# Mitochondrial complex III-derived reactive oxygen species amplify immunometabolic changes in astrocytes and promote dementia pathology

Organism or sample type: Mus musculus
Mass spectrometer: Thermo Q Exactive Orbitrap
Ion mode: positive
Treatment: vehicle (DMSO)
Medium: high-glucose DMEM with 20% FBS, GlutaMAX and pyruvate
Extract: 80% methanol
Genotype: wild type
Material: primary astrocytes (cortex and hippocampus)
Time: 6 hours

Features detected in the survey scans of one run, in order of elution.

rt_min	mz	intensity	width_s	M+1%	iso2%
9.80	474.164	3.2e5	7	-	-
9.80	528.699	2.7e5	9	-	-
9.80	620.221	2.5e5	8	62	-
9.80	696.732	2.2e5	11	-	-
9.80	645.738	2.0e5	8	77	-
9.80	530.690	2.0e5	5	-	-
9.80	534.185	1.4e5	11	-	-
9.80	830.258	1.4e5	9	-	-
9.80	502.659	1.3e5	6	-	-
9.80	469.197	1.2e5	11	-	-
9.80	72.803	1.1e5	9	-	-
9.80	71.071	6.4e4	14	-	-
9.82	697.234	4.5e5	7	44	-
9.82	146.165	3.5e5	82	-	-
9.82	520.162	3.5e5	13	-	-
9.82	602.717	3.0e5	6	-	-
9.82	854.303	2.7e5	9	-	-
9.82	405.634	2.2e5	7	-	-
9.82	98.983	2.0e5	5	-	-
9.82	825.283	1.6e5	7	94	-
9.82	452.147	6.7e4	8	-	-
9.82	134.296	4.9e4	8	-	-
9.84	911.850	2.8e5	6	41	-
9.84	486.220	2.1e5	12	-	-
9.84	631.740	2.0e5	12	97	-
9.84	857.277	1.8e5	8	-	-
9.84	100.563	1.4e5	6	-	-
9.84	88.254	8.6e4	7	-	-
9.84	72.860	6.5e4	5	-	-
9.86	72.748	4.3e5	8	-	-
9.86	361.209	3.9e5	12	-	-
9.86	526.238	3.1e5	9	-	-
9.86	129.066	3.1e5	5	-	-
9.86	72.804	2.3e5	7	-	-
9.86	72.747	2.0e5	9	-	-
9.86	530.189	2.0e5	11	-	-
9.86	598.206	1.5e5	14	-	-
9.86	131.547	1.3e5	9	-	-
9.86	545.181	7.3e4	14	-	-
9.86	810.268	5.2e4	9	-	-
